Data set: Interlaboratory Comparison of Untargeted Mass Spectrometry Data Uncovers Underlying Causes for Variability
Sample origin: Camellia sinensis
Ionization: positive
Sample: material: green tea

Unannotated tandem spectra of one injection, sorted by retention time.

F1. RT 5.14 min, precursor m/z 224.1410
58.0646 | 8
60.0826 | 3
79.0538 | 7
91.0557 | 4
93.0708 | 30
97.9707 | 5
99.9716 | 3
101.9502 | 28
119.0546 | 3
121.0661 | 33
122.0706 | 3
137.9632 | 3
138.9745 | 3
141.9381 | 5
141.9633 | 2
142.9780 | 7
165.0555 | 100
165.0927 | 2
166.0571 | 9
182.9590 | 3

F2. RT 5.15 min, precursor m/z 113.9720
58.0649 | 24
59.0749 | 100
74.0969 | 31
77.0405 | 21
98.9629 | 19
107.9420 | 13

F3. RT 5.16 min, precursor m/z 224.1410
58.0638 | 4
60.0832 | 2
79.0551 | 6
91.0551 | 3
93.0701 | 33
94.0715 | 2
97.9682 | 5
99.9676 | 2
101.9498 | 27
119.0513 | 4
121.0654 | 24
122.0696 | 2
137.9663 | 2
141.9390 | 3
142.9363 | 2
142.9772 | 5
165.0544 | 100
166.0592 | 14
187.1331 | 3

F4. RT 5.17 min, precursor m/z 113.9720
62.9282 | 53
70.9991 | 9
74.0140 | 6
77.0388 | 100
90.9994 | 10

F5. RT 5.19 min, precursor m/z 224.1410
60.0817 | 3
79.0541 | 7
91.0481 | 3
93.0698 | 37
97.9694 | 3
101.9502 | 29
119.0482 | 3
121.0653 | 31
122.0701 | 5
137.9639 | 3
141.9338 | 2
142.9791 | 3
165.0554 | 100
166.0609 | 12
169.1189 | 4
182.1261 | 8
186.1297 | 6
186.1414 | 3
187.1309 | 63

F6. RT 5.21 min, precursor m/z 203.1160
98.9660 | 25
100.9592 | 23
105.0745 | 31
107.0875 | 31
116.9583 | 32
117.9381 | 35
119.9341 | 25
121.0436 | 100
121.1014 | 31
121.9580 | 25
122.9660 | 68
124.9660 | 51
132.0641 | 21
133.1040 | 22
140.0609 | 22
143.0887 | 21
145.9846 | 22
159.1212 | 24
161.1335 | 25
163.1085 | 29
163.1230 | 22
177.0903 | 40

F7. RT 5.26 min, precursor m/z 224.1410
58.0660 | 3
79.0544 | 5
93.0706 | 33
97.9722 | 4
99.9700 | 2
101.9504 | 15
119.0500 | 2
121.0652 | 32
122.0660 | 3
138.9731 | 2
141.9361 | 2
142.9786 | 4
165.0553 | 100
166.0578 | 9
169.1037 | 3
182.9620 | 3
187.1358 | 4

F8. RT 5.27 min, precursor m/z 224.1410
58.0635 | 3
60.0808 | 3
79.0545 | 5
93.0706 | 33
97.0619 | 3
97.9680 | 4
101.9497 | 18
119.0499 | 2
121.0659 | 25
122.0698 | 4
138.9773 | 2
141.9356 | 2
142.9762 | 4
165.0562 | 100
166.0607 | 11
182.9635 | 3

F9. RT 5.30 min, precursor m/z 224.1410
58.0660 | 3
79.0539 | 7
93.0703 | 24
94.0734 | 3
101.9502 | 13
119.0496 | 5
121.0648 | 23
142.9789 | 3
153.0181 | 3
165.0551 | 100
166.0602 | 5

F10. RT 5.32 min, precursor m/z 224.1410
60.0824 | 3
79.0532 | 6
91.0548 | 5
93.0711 | 20
95.0850 | 4
97.1036 | 2
101.9508 | 30
119.0510 | 6
120.0539 | 2
121.0663 | 35
122.0695 | 3
137.9650 | 3
141.9354 | 3
141.9614 | 2
142.9745 | 3
165.0559 | 100
166.0599 | 6
167.0673 | 2

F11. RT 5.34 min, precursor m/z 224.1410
60.0822 | 3
79.0543 | 4
83.0874 | 2
91.0540 | 3
93.0691 | 24
94.0739 | 3
101.9514 | 22
119.0480 | 4
121.0644 | 20
122.0710 | 3
137.9645 | 3
142.9763 | 7
151.1469 | 2
165.0550 | 100
166.0582 | 6

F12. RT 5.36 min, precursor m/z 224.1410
58.0649 | 2
60.0802 | 4
79.0547 | 12
83.0857 | 2
91.0546 | 5
93.0701 | 37
94.0736 | 6
95.0881 | 2
97.9702 | 5
101.9499 | 22
109.1013 | 3
119.0506 | 3
121.0652 | 35
137.9673 | 2
138.9754 | 4
142.9789 | 3
165.0549 | 100
166.0573 | 14
182.9613 | 4
187.1332 | 2

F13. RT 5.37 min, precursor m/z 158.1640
57.0708 | 3
76.9341 | 2
102.0918 | 100
103.0945 | 4
129.0649 | 2
133.0698 | 2

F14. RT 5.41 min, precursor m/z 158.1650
56.9646 | 6
74.9400 | 5
76.9339 | 5
76.9953 | 9
91.0564 | 5
96.0355 | 4
99.9478 | 4
102.0913 | 100
105.0707 | 7
108.9644 | 4
115.9600 | 5
116.0600 | 6
116.1032 | 4
117.9612 | 11
119.0453 | 4
119.0844 | 5
129.0743 | 10
130.0504 | 4
131.0872 | 10
141.0678 | 7
142.0727 | 6
143.0924 | 5

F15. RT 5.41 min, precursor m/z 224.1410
58.0629 | 3
60.0809 | 4
79.0530 | 6
91.0551 | 3
93.0706 | 28
94.0745 | 2
101.9504 | 19
119.0486 | 5
121.0646 | 28
122.0702 | 3
138.9683 | 4
142.9762 | 3
155.0422 | 2
165.0552 | 100
166.0582 | 7
185.0090 | 3
207.0330 | 20
208.0278 | 2
208.0420 | 3
209.0354 | 2

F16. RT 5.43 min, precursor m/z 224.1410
58.0650 | 5
79.0538 | 10
91.0496 | 3
93.0706 | 46
97.9693 | 4
99.9679 | 3
101.9500 | 22
119.0488 | 5
121.0654 | 34
122.0692 | 4
123.0128 | 2
124.0373 | 2
138.9725 | 2
141.9577 | 3
142.9806 | 3
165.0553 | 100
166.0591 | 15
167.0001 | 5
178.1186 | 2
182.9627 | 4
192.9696 | 2
207.0273 | 5

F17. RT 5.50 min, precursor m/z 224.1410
58.0650 | 5
60.0816 | 4
79.0530 | 8
93.0702 | 31
100.0669 | 2
100.1139 | 7
101.1189 | 2
101.9505 | 21
119.0481 | 6
121.0657 | 32
122.0678 | 3
137.9648 | 3
138.9772 | 3
141.9363 | 2
142.9827 | 2
143.1165 | 5
165.0552 | 100
166.0586 | 10
182.9614 | 4

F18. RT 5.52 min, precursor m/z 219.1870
91.0547 | 4
119.0506 | 12
133.1008 | 6
135.0422 | 4
136.9314 | 16
161.1063 | 5
161.1340 | 5
163.0388 | 19
178.1218 | 17
179.1288 | 6
203.1439 | 100
204.1358 | 8
204.1514 | 9

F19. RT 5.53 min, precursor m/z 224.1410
61.0388 | 5
79.0546 | 3
83.0852 | 10
93.0705 | 7
100.1125 | 100
101.1153 | 8
101.9504 | 5
121.0653 | 5
143.1184 | 31
144.1229 | 4
165.0562 | 23

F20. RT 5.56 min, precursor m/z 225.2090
58.0646 | 3
61.0402 | 4
79.0554 | 3
83.0854 | 13
93.0713 | 9
100.1130 | 100
101.1156 | 5
101.9504 | 7
121.0647 | 8
143.1187 | 33
144.1227 | 3
165.0549 | 25
166.0598 | 4

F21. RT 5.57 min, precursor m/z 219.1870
58.0654 | 13
91.0548 | 6
92.0507 | 6
95.0530 | 5
107.0502 | 6
116.0280 | 7
119.0495 | 44
121.1025 | 6
128.0661 | 7
133.1013 | 5
135.0440 | 11
136.9311 | 30
139.0078 | 8
142.0821 | 5
145.0988 | 8
163.0378 | 42
177.1544 | 6
178.1227 | 54
194.0664 | 6
203.1426 | 100
204.1024 | 8
205.1615 | 6

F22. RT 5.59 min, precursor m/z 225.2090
58.0656 | 3
61.0380 | 3
79.0531 | 9
83.0858 | 10
93.0703 | 31
94.0742 | 6
100.1126 | 100
101.1168 | 7
101.9513 | 33
121.0656 | 31
122.0662 | 2
142.9742 | 5
143.1184 | 28
165.0546 | 61
165.0633 | 23
166.0588 | 13

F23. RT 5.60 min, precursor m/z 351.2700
81.0715 | 8
105.0715 | 13
119.0857 | 17
131.0865 | 8
133.1000 | 14
135.1198 | 15
147.1186 | 18
149.1349 | 19
159.1179 | 14
161.1311 | 18
171.1179 | 9
173.1355 | 12
175.1460 | 10
185.1311 | 10
187.1411 | 8
199.1494 | 9
231.2109 | 11
241.1977 | 29
259.2074 | 100
260.2074 | 36
279.0793 | 7
333.2454 | 11

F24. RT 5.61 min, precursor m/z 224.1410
58.0656 | 3
60.0806 | 3
79.0551 | 9
83.0833 | 2
93.0703 | 33
94.0703 | 2
97.9683 | 3
100.1129 | 33
101.1164 | 4
101.9509 | 21
119.0478 | 5
121.0650 | 25
122.0703 | 3
137.9669 | 2
141.9339 | 2
142.9770 | 4
143.1186 | 14
165.0555 | 100
166.0595 | 13
182.9635 | 3

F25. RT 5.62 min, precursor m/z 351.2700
95.0862 | 5
105.0697 | 5
107.0858 | 5
119.0850 | 6
121.1025 | 10
131.0779 | 6
133.1062 | 9
135.1186 | 17
147.1162 | 18
149.1332 | 7
159.1181 | 5
161.1319 | 13
171.1181 | 6
173.1300 | 8
175.1485 | 8
205.0073 | 5
213.1618 | 10
231.2163 | 4
241.1955 | 26
259.2060 | 100
260.2086 | 21
277.2112 | 5

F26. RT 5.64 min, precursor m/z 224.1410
58.0653 | 2
60.0802 | 3
79.0536 | 9
83.0852 | 3
93.0702 | 30
94.0742 | 4
97.9682 | 3
99.9697 | 2
100.1134 | 26
101.9509 | 16
119.0504 | 5
120.0514 | 2
121.0652 | 29
122.0659 | 3
142.9764 | 3
143.1190 | 10
165.0546 | 100
166.0579 | 10
182.9648 | 2
207.0463 | 2

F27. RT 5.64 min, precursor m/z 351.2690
81.0702 | 6
105.0701 | 6
107.0861 | 7
109.1007 | 8
119.0864 | 7
121.1022 | 12
133.1016 | 14
135.1171 | 12
145.0999 | 9
147.1167 | 19
149.1326 | 14
157.1003 | 7
159.1192 | 8
161.1324 | 24
163.1487 | 5
171.1143 | 9
175.1467 | 11
185.1317 | 7
213.1628 | 8
241.1952 | 25
259.2061 | 100
260.2076 | 18

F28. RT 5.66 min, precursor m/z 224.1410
60.0819 | 3
79.0546 | 11
83.0875 | 5
93.0701 | 44
94.0737 | 4
97.9665 | 2
100.1133 | 29
101.9511 | 25
119.0516 | 3
121.0655 | 38
122.0667 | 2
138.9749 | 2
141.9576 | 3
142.9797 | 3
143.1190 | 11
165.0550 | 100
166.0593 | 16
182.9610 | 2

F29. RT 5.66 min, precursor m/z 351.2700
69.0406 | 9
93.0652 | 10
103.0745 | 21
119.0844 | 16
121.1031 | 16
131.0838 | 11
133.1023 | 32
135.1176 | 28
145.1015 | 16
147.1189 | 16
149.1279 | 12
161.1347 | 31
171.1135 | 13
175.1404 | 24
200.1553 | 9
231.2102 | 11
241.1834 | 10
241.1999 | 13
243.1336 | 11
259.2033 | 100
263.1664 | 12
351.2691 | 13

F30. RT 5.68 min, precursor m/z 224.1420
60.0806 | 4
79.0542 | 7
83.0836 | 3
93.0707 | 29
99.9709 | 2
100.1122 | 16
101.9501 | 20
119.0473 | 2
121.0654 | 24
122.0689 | 4
143.1176 | 7
165.0553 | 100
166.0568 | 12

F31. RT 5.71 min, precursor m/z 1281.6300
104.1035 | 17
128.9409 | 17
163.0633 | 17
305.0855 | 17
327.1920 | 22
339.0992 | 17
393.1177 | 17
403.3126 | 20
419.3357 | 19
435.3242 | 19
451.2381 | 17
495.3502 | 23
513.3474 | 28
556.6302 | 17
625.1589 | 100
677.4097 | 20
679.4194 | 24
758.4175 | 25
835.4348 | 18
987.4644 | 24
1218.5228 | 21
1251.5201 | 18

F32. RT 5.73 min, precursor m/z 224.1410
58.0658 | 4
79.0545 | 7
83.0893 | 2
93.0707 | 34
94.0729 | 3
97.9671 | 3
99.9713 | 2
100.1128 | 23
101.9500 | 29
119.0494 | 8
121.0655 | 31
122.0677 | 2
137.9667 | 5
141.9377 | 3
142.9790 | 4
143.1170 | 3
165.0555 | 100
166.0577 | 9
182.9610 | 4

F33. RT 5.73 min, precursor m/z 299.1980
107.0826 | 31
152.1362 | 27
153.0405 | 21
160.0842 | 23
170.9958 | 27
172.9776 | 20
179.9688 | 70
180.1244 | 35
180.1445 | 47
181.1212 | 25
210.1086 | 22
217.1862 | 21
223.0630 | 25
229.0533 | 40
240.2230 | 32
240.2349 | 100
241.2360 | 34
245.0427 | 35
249.1221 | 44
281.1364 | 28
281.1512 | 38
281.9562 | 24

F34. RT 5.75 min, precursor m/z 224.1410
58.0635 | 3
60.0808 | 6
79.0542 | 11
93.0704 | 37
94.0757 | 3
97.9693 | 2
100.1113 | 13
101.9501 | 24
119.0509 | 3
121.0654 | 37
137.9657 | 3
138.9715 | 3
142.9738 | 3
143.1188 | 7
165.0554 | 100
166.0572 | 7

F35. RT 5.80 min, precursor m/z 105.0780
51.0256 | 5
67.0527 | 5
76.0876 | 6
76.9856 | 6
77.0225 | 7
77.0416 | 53
77.0866 | 9
79.0541 | 100
103.0535 | 77

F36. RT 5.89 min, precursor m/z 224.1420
58.0650 | 2
60.0809 | 3
79.0548 | 8
91.0564 | 5
93.0694 | 41
94.0748 | 4
97.9691 | 3
100.1132 | 9
101.9499 | 25
119.0497 | 3
120.0548 | 2
121.0655 | 36
122.0708 | 5
137.9662 | 5
142.9758 | 4
165.0552 | 100
166.0591 | 11

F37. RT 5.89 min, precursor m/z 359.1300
85.0658 | 14
88.0244 | 15
119.0863 | 40
152.9967 | 16
171.1151 | 23
176.0770 | 14
221.1424 | 18
233.0981 | 15
254.2471 | 30
271.1728 | 16
271.9863 | 14
279.0899 | 15
285.1035 | 14
299.2211 | 14
314.0284 | 13
315.1948 | 16
316.1455 | 12
316.9263 | 14
318.9273 | 24
326.0764 | 100
329.0653 | 18
344.0833 | 15

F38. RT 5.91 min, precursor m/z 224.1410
58.0653 | 3
79.0553 | 9
91.0519 | 3
93.0706 | 31
99.9693 | 2
100.1124 | 10
101.9508 | 15
119.0497 | 6
121.0648 | 29
141.9356 | 3
165.0551 | 100
165.0881 | 2
166.0595 | 9
178.1193 | 2

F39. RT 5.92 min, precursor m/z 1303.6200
131.0499 | 35
163.0514 | 36
241.0676 | 26
321.0817 | 28
339.0907 | 46
405.3286 | 26
419.3254 | 36
435.3181 | 57
471.3559 | 26
479.3548 | 26
495.2534 | 29
535.3696 | 36
553.3689 | 56
553.4055 | 34
625.1500 | 100
625.1714 | 32
685.4032 | 73
701.3925 | 60
702.4130 | 46
703.4131 | 39
1281.6031 | 29
1285.4862 | 36

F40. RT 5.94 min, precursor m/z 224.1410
58.0649 | 4
60.0805 | 3
79.0535 | 5
91.0550 | 2
93.0704 | 26
99.9687 | 2
100.1139 | 6
101.9498 | 25
119.0486 | 5
121.0656 | 30
122.0690 | 2
138.9715 | 2
165.0549 | 100
166.0595 | 8

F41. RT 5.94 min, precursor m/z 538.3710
104.1070 | 24
184.0735 | 36
185.0714 | 2
502.3285 | 8
503.3342 | 2
520.3409 | 100
521.3430 | 24
522.3437 | 5

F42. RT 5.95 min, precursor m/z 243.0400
72.0450 | 100
76.0224 | 12
88.0198 | 6
133.0538 | 15
136.0227 | 14
149.0303 | 26
150.0017 | 4
153.9784 | 70
154.9814 | 21
155.9750 | 7
162.0789 | 50
163.0832 | 9
164.0412 | 34
178.0580 | 9
179.0645 | 86
180.0660 | 9
194.0502 | 8
195.0067 | 6
195.0586 | 42
196.0591 | 8
197.9682 | 13
225.0134 | 9

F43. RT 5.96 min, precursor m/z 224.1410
58.0648 | 4
60.0823 | 4
77.0374 | 2
79.0548 | 11
91.0549 | 5
93.0708 | 37
94.0726 | 3
100.1124 | 10
101.9508 | 26
119.0503 | 9
121.0648 | 33
125.0256 | 3
137.9620 | 4
142.9773 | 3
143.1164 | 3
165.0549 | 100
166.0563 | 8
182.9625 | 4

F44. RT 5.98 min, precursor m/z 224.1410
79.0531 | 6
91.0547 | 2
93.0710 | 23
94.0737 | 3
100.1117 | 4
101.9503 | 20
119.0496 | 3
121.0659 | 26
122.0684 | 3
137.9669 | 2
141.9350 | 3
142.9788 | 2
165.0555 | 100
166.0596 | 9
182.9619 | 2

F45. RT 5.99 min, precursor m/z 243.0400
72.0437 | 100
82.0748 | 19
85.9622 | 23
114.9551 | 27
116.9539 | 25
119.0504 | 22
124.0886 | 19
124.0969 | 66
149.0244 | 27
153.9770 | 42
155.0349 | 37
160.9481 | 20
162.0825 | 24
162.9754 | 20
164.0435 | 42
175.1446 | 26
179.0637 | 83
181.0226 | 27
187.1475 | 22
195.0617 | 28
197.9667 | 30
218.0975 | 21

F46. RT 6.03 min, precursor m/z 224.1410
79.0542 | 8
83.0860 | 2
91.0552 | 3
93.0701 | 29
94.0727 | 3
99.9707 | 3
100.1118 | 9
101.9504 | 14
119.0499 | 6
121.0660 | 29
137.9646 | 3
138.9713 | 3
142.9773 | 4
143.1159 | 3
165.0554 | 100
165.9793 | 5
166.0588 | 16

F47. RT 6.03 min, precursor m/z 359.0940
95.0867 | 74
107.0915 | 47
109.1043 | 67
112.0823 | 54
133.1025 | 82
139.0736 | 64
177.1297 | 48
186.0224 | 57
259.1385 | 59
269.0742 | 50
297.1282 | 50
313.0367 | 64
315.1872 | 50
318.9245 | 100
321.0309 | 48
321.1585 | 97
322.2747 | 66
327.2415 | 77
343.2209 | 69
344.0482 | 50
345.2217 | 47
345.2501 | 50

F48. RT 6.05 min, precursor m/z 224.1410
58.0661 | 2
79.0552 | 6
91.0554 | 4
93.0700 | 35
99.9735 | 3
100.1110 | 6
101.9516 | 23
119.0477 | 3
121.0662 | 24
122.0674 | 6
138.9713 | 4
142.9773 | 5
143.1153 | 3
165.0551 | 100
166.0593 | 9
183.9633 | 2

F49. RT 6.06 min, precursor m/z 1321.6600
131.0490 | 39
163.0612 | 56
201.1283 | 18
279.1051 | 33
309.0831 | 21
309.1182 | 28
321.0810 | 17
339.0901 | 59
401.3110 | 19
407.3241 | 18
419.3310 | 65
420.3342 | 19
437.3456 | 34
479.3477 | 37
497.3647 | 25
537.3701 | 83
538.3709 | 30
555.3841 | 100
556.3829 | 44
585.3887 | 31
627.4056 | 31
731.4137 | 36

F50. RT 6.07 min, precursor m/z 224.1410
60.0807 | 3
79.0543 | 9
91.0530 | 3
93.0700 | 38
97.9745 | 2
99.9670 | 2
100.1116 | 5
101.9504 | 22
119.0492 | 4
121.0655 | 27
142.9762 | 2
143.1196 | 5
165.0554 | 100
166.0597 | 10

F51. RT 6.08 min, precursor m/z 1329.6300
111.0477 | 9
295.1021 | 7
305.0866 | 8
419.3293 | 12
505.3656 | 13
535.3865 | 14
612.2574 | 9
613.7429 | 8
625.1338 | 23
625.1672 | 100
626.1588 | 44
653.4348 | 8
727.3943 | 36
727.4240 | 94
728.4113 | 61
729.4133 | 8
917.1429 | 8
1190.9369 | 10
1297.5135 | 10
1314.5470 | 8

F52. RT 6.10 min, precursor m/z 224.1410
58.0646 | 3
79.0543 | 9
91.0534 | 3
93.0699 | 45
94.0743 | 4
97.1016 | 2
97.9697 | 2
100.1121 | 5
101.9495 | 27
109.1001 | 2
114.9460 | 2
119.0495 | 5
121.0643 | 29
122.0672 | 5
125.0970 | 2
138.9690 | 3
138.9825 | 2
142.9752 | 5
143.1139 | 2
165.0553 | 100
166.0606 | 8
182.9610 | 3

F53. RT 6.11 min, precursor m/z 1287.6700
147.0664 | 11
163.0587 | 24
279.1068 | 19
309.1200 | 15
339.0919 | 29
405.3151 | 20
417.3141 | 30
423.3258 | 10
435.3244 | 49
436.3310 | 15
437.3363 | 9
453.3358 | 39
454.3416 | 18
471.3432 | 15
517.3605 | 10
535.3779 | 62
536.3809 | 23
553.3887 | 100
554.3923 | 32
571.3962 | 22
572.3994 | 15
729.4164 | 14

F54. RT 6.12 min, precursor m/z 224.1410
60.0793 | 5
77.0385 | 2
79.0553 | 10
81.0694 | 2
93.0706 | 36
94.0739 | 4
99.9693 | 4
100.1113 | 4
101.9488 | 23
119.0497 | 7
121.0652 | 37
122.0693 | 4
137.9650 | 2
142.9780 | 5
143.1219 | 2
165.0547 | 100
166.0576 | 11

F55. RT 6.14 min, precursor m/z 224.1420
60.0799 | 2
77.0398 | 2
79.0548 | 10
91.0531 | 3
93.0703 | 27
94.0747 | 4
99.9697 | 4
100.1129 | 7
101.9502 | 20
119.0496 | 4
121.0654 | 28
122.0684 | 2
137.9642 | 2
142.9787 | 4
165.0550 | 100
166.0599 | 15
167.0602 | 3
179.1244 | 2
182.9616 | 4
184.1044 | 2

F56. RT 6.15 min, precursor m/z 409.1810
93.0668 | 53
97.0967 | 100
109.0694 | 65
112.1377 | 39
137.1375 | 39
156.1339 | 74
184.0741 | 51
195.0368 | 61
212.9244 | 49
223.0687 | 58
237.0740 | 69
241.1981 | 48
247.9502 | 51
274.0713 | 58
293.2005 | 88
302.1824 | 42
310.2771 | 44
328.2013 | 64
369.1641 | 58
371.1602 | 90
375.2317 | 39
391.1796 | 45

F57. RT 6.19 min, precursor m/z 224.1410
58.0669 | 3
60.0794 | 2
79.0549 | 5
91.0532 | 4
93.0709 | 40
94.0750 | 4
99.9706 | 3
100.1132 | 8
101.9507 | 33
119.0481 | 8
121.0655 | 31
137.9666 | 3
142.9767 | 3
165.0552 | 100
166.0584 | 15
182.9640 | 3

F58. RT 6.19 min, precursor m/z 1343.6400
133.0635 | 9
163.0523 | 10
241.1944 | 10
319.0992 | 9
409.1663 | 10
435.3155 | 13
625.1564 | 35
626.1679 | 9
639.1651 | 73
639.1974 | 27
640.1655 | 11
641.1268 | 15
704.4327 | 9
727.4142 | 100
728.4160 | 34
742.4424 | 12
743.4527 | 9
933.4761 | 10
1087.6050 | 11
1231.4725 | 9
1308.7449 | 9
1334.3279 | 9

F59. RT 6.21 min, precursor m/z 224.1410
58.0650 | 2
60.0814 | 4
79.0551 | 7
91.0524 | 2
93.0707 | 34
99.9702 | 2
100.1131 | 4
101.9506 | 19
119.0506 | 4
121.0650 | 19
122.0670 | 3
142.9783 | 5
165.0556 | 100
166.0589 | 10
182.9627 | 2

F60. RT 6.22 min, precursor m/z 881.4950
131.0449 | 27
184.0675 | 15
211.1499 | 48
225.1507 | 18
227.1367 | 14
229.1581 | 34
318.2129 | 13
401.3202 | 77
405.3217 | 13
410.1995 | 13
419.3286 | 48
419.3460 | 20
437.3417 | 19
595.3716 | 37
597.3751 | 14
612.3847 | 14
613.3705 | 70
614.3615 | 15
821.4387 | 14
823.7527 | 13
864.4525 | 20
881.5059 | 100
